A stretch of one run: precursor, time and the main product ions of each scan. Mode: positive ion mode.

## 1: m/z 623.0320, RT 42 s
{125.991, 5}|{243.938, 4}|
{245.937, 8}|{247.932, 6}|
{248.979, 7}|{267.944, 4}|
{269.938, 10}|{274.935, 6}|
{287.950, 9}|{289.944, 11}|
{290.928, 8}|{291.937, 6}|
{311.952, 7}|{329.954, 7}|
{331.956, 14}|{333.953, 6}|
{351.961, 12}|{352.949, 6}|
{353.954, 5}|{371.972, 4}|
{373.966, 6}|{393.971, 26}|
{395.965, 5}|{411.984, 4}|
{413.976, 11}|{415.974, 13}|
{416.964, 4}|{455.987, 21}|
{457.984, 7}|{475.993, 30}|
{477.985, 45}|{478.981, 8}|
{540.005, 100}|{541.004, 13}|
{558.015, 41}|{623.030, 94}

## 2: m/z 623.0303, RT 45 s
{125.992, 6}|{206.974, 5}|
{245.933, 5}|{247.934, 6}|
{248.922, 5}|{267.940, 5}|
{269.945, 7}|{274.937, 6}|
{287.949, 8}|{288.936, 6}|
{289.947, 13}|{290.926, 15}|
{291.940, 7}|{309.957, 4}|
{311.950, 5}|{329.962, 5}|
{331.956, 17}|{351.964, 9}|
{352.954, 4}|{353.954, 4}|
{393.972, 27}|{411.985, 5}|
{413.978, 14}|{414.971, 4}|
{415.973, 12}|{455.987, 18}|
{457.986, 4}|{475.991, 20}|
{477.988, 35}|{478.984, 7}|
{540.007, 100}|{541.007, 12}|
{558.016, 33}|{623.031, 71}

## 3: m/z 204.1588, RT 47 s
{91.056, 5}|{109.101, 6}|
{115.056, 14}|{117.064, 7}|
{118.066, 100}|{119.071, 5}|
{130.064, 12}|{132.082, 17}|
{142.063, 15}|{143.073, 25}|
{144.081, 18}|{146.060, 36}|
{159.093, 14}|{170.062, 5}|
{188.071, 4}

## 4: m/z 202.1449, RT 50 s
{91.057, 11}|{101.024, 10}|
{107.096, 8}|{111.043, 18}|
{115.055, 10}|{116.054, 5}|
{117.064, 6}|{118.066, 100}|
{130.062, 10}|{132.082, 20}|
{142.063, 9}|{143.075, 34}|
{144.084, 22}|{146.058, 46}|
{159.093, 11}|{170.063, 8}

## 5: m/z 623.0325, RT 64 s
{125.992, 8}|{188.071, 6}|
{245.939, 8}|{246.924, 5}|
{247.930, 10}|{248.921, 5}|
{248.981, 8}|{267.938, 8}|
{269.942, 13}|{274.930, 9}|
{287.948, 12}|{288.938, 5}|
{289.945, 20}|{290.929, 10}|
{291.942, 7}|{309.957, 6}|
{329.960, 7}|{331.954, 17}|
{333.950, 8}|{349.966, 5}|
{351.962, 15}|{352.947, 6}|
{373.967, 7}|{393.970, 34}|
{395.967, 6}|{413.975, 18}|
{415.971, 16}|{455.986, 17}|
{457.984, 5}|{475.990, 28}|
{477.986, 37}|{478.986, 6}|
{540.005, 100}|{541.007, 13}|
{558.014, 41}|{623.030, 94}

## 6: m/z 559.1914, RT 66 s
{144.079, 8}|{146.060, 36}|
{159.092, 8}|{188.071, 100}|
{189.075, 17}|{205.096, 5}

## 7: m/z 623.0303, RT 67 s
{125.993, 7}|{243.939, 5}|
{245.939, 5}|{246.920, 5}|
{247.931, 8}|{248.966, 4}|
{265.944, 5}|{269.937, 8}|
{274.934, 6}|{287.948, 7}|
{288.929, 4}|{289.944, 10}|
{290.929, 8}|{291.938, 5}|
{292.924, 5}|{309.950, 5}|
{311.951, 7}|{329.963, 4}|
{331.954, 15}|{351.963, 10}|
{353.952, 5}|{373.963, 4}|
{393.970, 18}|{395.968, 4}|
{411.985, 5}|{413.975, 10}|
{415.975, 11}|{455.983, 25}|
{457.977, 7}|{475.995, 26}|
{477.987, 24}|{540.005, 100}|
{541.006, 7}|{558.012, 30}|
{623.030, 72}

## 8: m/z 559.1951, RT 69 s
{146.059, 33}|{147.065, 10}|
{159.092, 7}|{188.072, 100}|
{189.074, 20}|{205.100, 6}

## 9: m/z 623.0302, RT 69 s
{125.993, 10}|{245.936, 9}|
{246.920, 7}|{247.936, 5}|
{248.979, 6}|{267.938, 7}|
{269.938, 11}|{274.932, 7}|
{287.950, 11}|{289.948, 18}|
{290.928, 9}|{291.939, 7}|
{292.924, 6}|{309.954, 6}|
{311.948, 7}|{329.962, 7}|
{331.953, 24}|{333.948, 6}|
{351.958, 17}|{352.947, 6}|
{353.957, 6}|{371.969, 6}|
{373.965, 8}|{391.976, 8}|
{393.972, 28}|{413.976, 18}|
{415.972, 15}|{455.985, 21}|
{457.982, 8}|{475.991, 25}|
{477.989, 47}|{478.990, 5}|
{540.006, 93}|{541.009, 13}|
{558.016, 33}|{623.031, 100}

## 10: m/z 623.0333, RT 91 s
{125.992, 5}|{186.962, 6}|
{204.975, 6}|{245.941, 8}|
{247.933, 7}|{248.918, 9}|
{267.941, 5}|{269.938, 13}|
{274.933, 6}|{287.949, 7}|
{289.944, 12}|{290.931, 10}|
{291.942, 10}|{309.955, 7}|
{311.954, 7}|{329.961, 7}|
{331.957, 18}|{333.951, 5}|
{349.970, 5}|{351.962, 12}|
{353.958, 5}|{371.971, 6}|
{373.969, 5}|{393.972, 25}|
{395.967, 5}|{413.976, 17}|
{415.971, 11}|{455.985, 20}|
{457.984, 7}|{475.993, 27}|
{477.987, 41}|{540.006, 100}|
{541.007, 15}|{558.014, 32}|
{559.021, 6}|{623.031, 95}

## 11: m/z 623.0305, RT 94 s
{125.992, 8}|{204.975, 5}|
{243.941, 5}|{245.939, 9}|
{246.923, 5}|{247.934, 6}|
{267.940, 7}|{269.937, 14}|
{274.935, 9}|{287.951, 13}|
{288.937, 5}|{289.942, 12}|
{290.928, 8}|{291.940, 5}|
{309.955, 6}|{311.948, 6}|
{331.955, 15}|{333.951, 5}|
{349.967, 6}|{351.960, 15}|
{352.947, 6}|{353.956, 6}|
{373.965, 6}|{391.976, 6}|
{393.969, 31}|{413.979, 16}|
{415.970, 14}|{455.984, 25}|
{457.983, 6}|{475.994, 30}|
{477.986, 43}|{478.985, 6}|
{540.006, 100}|{541.005, 14}|
{558.017, 34}|{623.032, 83}

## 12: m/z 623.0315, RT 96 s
{125.992, 7}|{245.940, 5}|
{247.933, 5}|{248.915, 5}|
{267.940, 5}|{269.941, 9}|
{274.934, 6}|{287.950, 10}|
{289.945, 14}|{290.930, 7}|
{291.941, 5}|{309.957, 5}|
{311.954, 6}|{329.958, 5}|
{331.953, 16}|{333.951, 6}|
{351.961, 11}|{352.947, 4}|
{353.954, 4}|{391.978, 6}|
{393.971, 24}|{413.975, 15}|
{415.971, 14}|{455.984, 18}|
{457.981, 5}|{475.991, 27}|
{477.988, 38}|{478.983, 6}|
{540.005, 100}|{541.006, 12}|
{558.015, 34}|{623.029, 81}

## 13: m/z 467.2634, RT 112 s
{97.028, 11}|{121.103, 9}|
{127.038, 6}|{145.050, 17}|
{147.117, 7}|{157.101, 7}|
{158.104, 5}|{211.154, 4}|
{253.195, 38}|{254.195, 7}|
{269.189, 17}|{271.208, 42}|
{272.209, 15}|{287.200, 5}|
{382.181, 4}|{383.292, 8}|
{390.176, 82}|{390.682, 26}|
{391.188, 8}|{412.320, 83}|
{413.318, 35}|{414.318, 6}|
{428.316, 21}|{429.317, 9}|
{430.330, 100}|{431.332, 32}|
{432.331, 5}|{433.264, 8}|
{446.325, 26}|{447.323, 15}|
{460.739, 55}|{461.242, 20}|
{461.742, 8}|{464.332, 6}

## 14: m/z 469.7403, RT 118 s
{97.030, 7}|{127.040, 8}|
{145.050, 6}|{149.100, 5}|
{157.102, 9}|{253.196, 29}|
{254.199, 6}|{271.206, 30}|
{272.211, 6}|{383.290, 4}|
{390.178, 100}|{390.681, 37}|
{391.181, 16}|{391.685, 6}|
{412.320, 65}|{413.318, 23}|
{414.321, 10}|{428.318, 12}|
{429.317, 5}|{430.330, 42}|
{431.334, 23}|{432.202, 6}|
{432.337, 6}|{433.258, 9}|
{446.327, 9}|{460.736, 88}|
{461.237, 43}|{461.738, 15}|
{462.235, 4}|{469.740, 9}

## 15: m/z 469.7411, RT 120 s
{97.030, 10}|{127.039, 8}|
{145.049, 8}|{149.098, 7}|
{157.104, 8}|{253.196, 38}|
{254.196, 7}|{269.197, 5}|
{271.206, 31}|{272.209, 16}|
{383.297, 5}|{390.179, 100}|
{390.680, 46}|{391.186, 19}|
{391.681, 6}|{412.320, 69}|
{413.317, 29}|{414.326, 10}|
{428.312, 18}|{429.314, 7}|
{430.330, 65}|{431.333, 26}|
{432.349, 5}|{433.254, 6}|
{434.259, 4}|{446.328, 15}|
{447.325, 6}|{452.217, 5}|
{460.734, 90}|{461.237, 58}|
{461.736, 28}|{462.243, 9}|
{469.739, 10}

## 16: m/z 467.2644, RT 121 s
{97.029, 11}|{109.029, 5}|
{109.101, 5}|{121.100, 5}|
{127.041, 11}|{133.100, 6}|
{145.051, 8}|{147.114, 4}|
{157.103, 9}|{159.117, 6}|
{251.172, 4}|{253.195, 44}|
{254.195, 11}|{255.204, 6}|
{271.206, 40}|{272.211, 10}|
{383.292, 7}|{390.179, 67}|
{390.679, 22}|{391.186, 12}|
{412.319, 100}|{413.318, 30}|
{414.333, 9}|{428.317, 27}|
{429.319, 10}|{430.328, 84}|
{431.333, 31}|{432.339, 7}|
{433.268, 5}|{446.325, 21}|
{447.327, 6}|{448.335, 5}|
{460.735, 70}|{461.232, 24}|
{461.740, 15}

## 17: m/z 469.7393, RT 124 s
{97.029, 4}|{127.041, 9}|
{145.051, 5}|{147.117, 5}|
{253.195, 25}|{254.199, 7}|
{271.207, 24}|{272.211, 6}|
{382.180, 15}|{382.682, 7}|
{390.178, 58}|{390.680, 31}|
{391.184, 19}|{391.692, 5}|
{412.321, 37}|{413.319, 15}|
{414.329, 6}|{428.316, 36}|
{429.319, 16}|{430.331, 46}|
{431.336, 20}|{432.340, 4}|
{437.216, 4}|{446.324, 28}|
{447.331, 6}|{448.340, 4}|
{460.737, 100}|{461.240, 46}|
{461.738, 17}|{462.241, 7}|
{469.740, 5}

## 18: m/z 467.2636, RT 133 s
{97.029, 10}|{127.039, 20}|
{145.050, 12}|{149.099, 5}|
{157.105, 8}|{253.197, 43}|
{254.200, 9}|{271.205, 35}|
{272.211, 5}|{303.052, 100}|
{304.053, 16}|{390.179, 62}|
{390.681, 20}|{391.181, 4}|
{412.320, 77}|{413.319, 27}|
{414.331, 5}|{430.332, 69}|
{431.335, 21}|{432.339, 5}|
{433.257, 6}|{460.735, 54}|
{461.240, 17}|{461.743, 6}

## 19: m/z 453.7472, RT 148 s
{97.032, 5}|{127.042, 5}|
{129.056, 11}|{145.100, 11}|
{147.120, 9}|{157.101, 6}|
{158.104, 5}|{164.112, 5}|
{221.082, 5}|{229.144, 5}|
{251.180, 7}|{253.199, 23}|
{269.200, 7}|{271.205, 10}|
{287.054, 8}|{333.678, 6}|
{374.177, 6}|{394.318, 7}|
{410.303, 8}|{412.318, 64}|
{413.323, 31}|{414.337, 26}|
{415.333, 10}|{428.313, 29}|
{429.316, 16}|{430.328, 100}|
{431.335, 31}|{432.347, 13}|
{433.326, 6}|{453.745, 66}

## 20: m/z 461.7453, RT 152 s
{412.323, 6}|{414.336, 7}|
{430.331, 100}|{431.336, 37}|
{432.339, 7}|{448.341, 8}|
{461.743, 80}

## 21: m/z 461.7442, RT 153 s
{97.029, 5}|{124.118, 3}|
{126.129, 8}|{127.042, 5}|
{133.103, 3}|{145.052, 3}|
{145.103, 4}|{253.197, 6}|
{254.197, 2}|{267.175, 3}|
{269.189, 3}|{271.208, 6}|
{272.216, 2}|{285.186, 4}|
{303.055, 5}|{380.706, 2}|
{389.177, 6}|{390.175, 3}|
{412.319, 9}|{413.320, 3}|
{414.337, 29}|{415.339, 16}|
{416.345, 3}|{428.316, 15}|
{429.318, 11}|{430.331, 48}|
{431.332, 18}|{432.345, 11}|
{448.338, 5}|{452.736, 4}|
{453.238, 4}|{453.743, 3}|
{461.744, 100}

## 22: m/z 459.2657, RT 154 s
{97.029, 7}|{126.127, 6}|
{127.041, 7}|{129.054, 6}|
{145.050, 5}|{253.197, 11}|
{267.174, 6}|{271.206, 18}|
{285.186, 7}|{410.303, 5}|
{412.321, 15}|{413.318, 11}|
{414.336, 100}|{415.338, 29}|
{416.350, 7}|{428.316, 64}|
{429.319, 19}|{430.330, 84}|
{431.331, 23}|{432.341, 16}|
{433.349, 5}|{434.362, 4}|
{446.327, 8}|{447.332, 6}|
{448.336, 5}|{452.737, 4}

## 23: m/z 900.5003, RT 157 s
{114.090, 4}|{133.098, 6}|
{145.053, 5}|{157.105, 5}|
{171.116, 5}|{251.184, 28}|
{253.197, 31}|{254.197, 7}|
{271.202, 7}|{394.308, 8}|
{410.301, 6}|{412.327, 10}|
{413.318, 5}|{414.339, 15}|
{415.342, 5}|{428.321, 5}|
{429.310, 4}|{446.325, 6}|
{576.398, 11}|{577.380, 6}|
{754.435, 11}|{755.435, 5}|
{837.461, 5}|{864.478, 5}|
{866.491, 5}|{880.486, 5}|
{881.475, 6}|{882.485, 23}|
{883.495, 9}|{884.506, 68}|
{885.504, 46}|{886.505, 11}|
{896.490, 23}|{897.489, 16}|
{898.493, 39}|{900.496, 100}

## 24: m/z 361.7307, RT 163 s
{85.029, 18}|{114.093, 16}|
{129.054, 24}|{133.097, 16}|
{135.120, 24}|{142.076, 13}|
{147.116, 17}|{157.100, 25}|
{197.138, 10}|{225.158, 18}|
{253.200, 100}|{254.202, 9}|
{255.206, 14}|{271.213, 24}

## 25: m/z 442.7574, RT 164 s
{111.046, 4}|{253.194, 16}|
{271.207, 7}|{396.329, 12}|
{414.338, 100}|{415.342, 22}|
{416.348, 11}

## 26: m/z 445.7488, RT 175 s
{124.114, 5}|{129.058, 8}|
{157.101, 13}|{159.118, 4}|
{253.196, 28}|{254.195, 8}|
{271.205, 6}|{325.686, 6}|
{396.328, 6}|{397.322, 4}|
{414.337, 100}|{415.340, 41}|
{416.344, 8}|{445.747, 53}

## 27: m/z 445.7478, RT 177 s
{107.084, 6}|{111.047, 5}|
{127.040, 9}|{129.052, 11}|
{133.101, 6}|{157.100, 6}|
{213.161, 5}|{253.195, 19}|
{254.195, 14}|{271.204, 12}|
{272.208, 6}|{374.183, 8}|
{374.680, 6}|{396.326, 5}|
{397.318, 4}|{414.335, 100}|
{415.336, 57}|{416.346, 24}|
{417.349, 5}|{445.748, 53}

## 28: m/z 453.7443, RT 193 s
{85.032, 5}|{97.028, 9}|
{107.084, 7}|{109.094, 6}|
{129.053, 9}|{135.074, 7}|
{147.065, 7}|{211.153, 5}|
{214.078, 12}|{231.108, 6}|
{253.197, 22}|{254.196, 6}|
{255.102, 5}|{270.238, 5}|
{271.213, 9}|{307.159, 7}|
{307.238, 7}|{309.109, 6}|
{329.151, 4}|{382.191, 13}|
{382.689, 12}|{396.325, 8}|
{408.115, 8}|{414.334, 100}|
{415.337, 44}|{416.345, 9}|
{417.219, 7}|{418.272, 6}|
{445.235, 7}|{453.750, 84}

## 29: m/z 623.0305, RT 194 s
{125.992, 9}|{212.916, 6}|
{245.939, 7}|{246.923, 8}|
{247.936, 6}|{267.944, 5}|
{269.938, 13}|{274.933, 6}|
{287.948, 9}|{289.946, 16}|
{290.929, 10}|{291.942, 6}|
{292.927, 5}|{309.951, 6}|
{311.949, 5}|{329.959, 10}|
{331.955, 25}|{333.948, 7}|
{349.966, 6}|{351.963, 10}|
{353.952, 6}|{371.973, 5}|
{373.963, 12}|{393.969, 26}|
{395.968, 5}|{413.977, 20}|
{415.970, 12}|{455.984, 17}|
{457.982, 7}|{475.992, 26}|
{477.986, 34}|{478.987, 8}|
{540.007, 100}|{541.009, 12}|
{558.016, 27}|{623.030, 85}

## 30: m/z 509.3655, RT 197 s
{95.083, 14}|{107.086, 9}|
{109.100, 22}|{121.104, 6}|
{123.117, 13}|{125.105, 7}|
{135.119, 11}|{137.131, 7}|
{139.110, 6}|{149.133, 6}|
{151.148, 9}|{159.116, 5}|
{161.145, 7}|{163.145, 7}|
{166.163, 7}|{168.034, 7}|
{192.087, 8}|{219.211, 8}|
{253.196, 7}|{263.272, 24}|
{264.281, 14}|{275.271, 27}|
{276.271, 10}|{289.064, 11}|
{290.064, 6}|{291.272, 14}|
{293.284, 100}|{294.285, 26}|
{308.143, 8}|{311.294, 15}|
{329.313, 6}|{330.131, 7}|
{350.677, 7}|{414.331, 6}|
{415.333, 9}|{493.259, 5}

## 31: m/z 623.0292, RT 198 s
{125.992, 6}|{206.975, 5}|
{245.940, 6}|{247.933, 11}|
{248.977, 5}|{267.945, 9}|
{269.938, 15}|{274.936, 7}|
{287.951, 13}|{289.946, 18}|
{290.927, 10}|{291.938, 7}|
{311.950, 11}|{329.963, 5}|
{331.957, 14}|{333.951, 5}|
{349.964, 6}|{351.960, 11}|
{353.956, 7}|{373.968, 5}|
{393.972, 30}|{413.976, 21}|
{414.967, 4}|{415.972, 16}|
{455.986, 20}|{457.989, 7}|
{475.993, 27}|{477.989, 39}|
{478.989, 7}|{540.007, 100}|
{541.010, 9}|{558.017, 31}|
{559.024, 5}|{623.034, 83}

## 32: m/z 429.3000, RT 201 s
{95.086, 10}|{105.069, 13}|
{107.086, 10}|{119.087, 13}|
{121.070, 24}|{131.082, 11}|
{133.100, 15}|{143.086, 21}|
{145.103, 13}|{147.117, 21}|
{157.102, 32}|{159.118, 34}|
{171.120, 14}|{175.116, 13}|
{185.134, 20}|{187.148, 10}|
{209.132, 15}|{211.147, 11}|
{213.163, 12}|{225.164, 14}|
{227.177, 12}|{236.155, 9}|
{251.182, 58}|{253.197, 100}|
{254.200, 20}|{269.192, 43}|
{270.191, 16}|{271.204, 55}|
{272.210, 21}|{287.201, 23}|
{288.204, 11}|{335.236, 11}|
{371.256, 68}|{372.259, 20}|
{414.351, 11}|{429.299, 12}

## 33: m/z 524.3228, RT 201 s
{163.042, 19}|{252.233, 58}|
{253.236, 11}|{270.245, 8}|
{282.243, 5}|{308.261, 4}|
{326.270, 40}|{327.274, 12}|
{344.281, 100}|{345.284, 23}

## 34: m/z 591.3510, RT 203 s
{105.069, 7}|{107.084, 10}|
{113.063, 5}|{119.088, 6}|
{131.084, 7}|{133.097, 16}|
{147.114, 8}|{149.102, 5}|
{157.100, 13}|{159.119, 7}|
{161.124, 7}|{169.103, 8}|
{173.129, 8}|{183.118, 7}|
{198.139, 6}|{213.158, 6}|
{225.167, 8}|{239.185, 9}|
{249.162, 15}|{251.178, 27}|
{253.195, 79}|{254.201, 17}|
{255.208, 7}|{267.178, 6}|
{269.193, 12}|{271.208, 28}|
{273.216, 6}|{369.245, 6}|
{393.278, 10}|{414.340, 9}|
{433.262, 7}|{531.294, 100}|
{532.305, 34}|{533.311, 40}|
{534.314, 22}|{574.383, 7}

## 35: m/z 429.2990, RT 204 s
{107.084, 6}|{121.100, 9}|
{133.102, 16}|{145.103, 10}|
{147.117, 14}|{155.085, 8}|
{157.102, 22}|{158.104, 6}|
{159.121, 17}|{161.136, 6}|
{173.136, 9}|{175.116, 11}|
{197.132, 10}|{209.131, 8}|
{211.152, 8}|{213.163, 7}|
{225.165, 9}|{249.162, 5}|
{251.180, 10}|{253.195, 63}|
{254.196, 10}|{255.207, 8}|
{267.167, 8}|{269.189, 23}|
{270.186, 7}|{271.206, 62}|
{272.208, 14}|{273.223, 7}|
{287.197, 16}|{369.241, 100}|
{370.244, 31}|{371.254, 82}|
{372.259, 13}|{412.323, 9}|
{413.312, 5}|{426.301, 10}

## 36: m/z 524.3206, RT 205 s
{123.120, 4}|{163.040, 12}|
{252.231, 27}|{253.237, 6}|
{326.274, 12}|{344.279, 100}|
{345.285, 21}

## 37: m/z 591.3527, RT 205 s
{93.070, 7}|{107.086, 8}|
{109.077, 10}|{121.094, 9}|
{131.085, 7}|{133.101, 9}|
{145.101, 14}|{147.123, 7}|
{157.100, 17}|{159.121, 18}|
{169.102, 7}|{175.115, 7}|
{211.143, 7}|{225.161, 7}|
{249.168, 7}|{251.181, 39}|
{252.188, 6}|{253.195, 51}|
{254.197, 24}|{255.211, 10}|
{267.168, 10}|{269.190, 14}|
{270.189, 7}|{271.205, 25}|
{272.209, 8}|{317.222, 7}|
{335.239, 8}|{393.283, 10}|
{414.342, 8}|{433.266, 6}|
{531.292, 52}|{532.294, 24}|
{533.308, 100}|{534.311, 46}|
{535.313, 8}|{576.374, 7}

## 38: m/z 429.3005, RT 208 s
{109.066, 8}|{157.103, 8}|
{159.117, 5}|{213.162, 4}|
{225.164, 6}|{239.181, 4}|
{253.195, 10}|{267.174, 10}|
{271.205, 8}|{369.243, 100}|
{370.245, 26}|{371.250, 6}

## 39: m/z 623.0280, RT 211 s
{125.996, 6}|{206.969, 7}|
{212.914, 5}|{245.934, 5}|
{246.924, 6}|{247.933, 7}|
{269.940, 9}|{274.934, 9}|
{287.948, 13}|{289.949, 9}|
{290.931, 10}|{291.939, 7}|
{292.926, 8}|{311.951, 5}|
{329.963, 7}|{331.956, 20}|
{333.948, 8}|{349.963, 6}|
{351.959, 11}|{353.955, 6}|
{373.965, 5}|{391.970, 5}|
{393.969, 26}|{395.970, 5}|
{411.983, 5}|{413.972, 18}|
{415.970, 9}|{455.986, 21}|
{457.987, 6}|{475.992, 23}|
{477.988, 45}|{478.987, 6}|
{540.005, 100}|{541.008, 12}|
{558.017, 40}|{623.030, 87}

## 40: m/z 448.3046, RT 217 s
{95.085, 5}|{122.075, 4}|
{133.098, 5}|{163.041, 7}|
{171.113, 4}|{227.143, 4}|
{252.233, 28}|{270.242, 100}|
{271.245, 13}|{337.253, 8}|
{412.287, 11}

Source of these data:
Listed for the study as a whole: Solanum lycopersicum, Capsicum annuum, Solanum umbelliferum
Acquired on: micrOTOF-Q II
Extract: ethyl acetate:methanol:water 2:2:1
Material: leaf
Study: 3D Nightshades MTQ
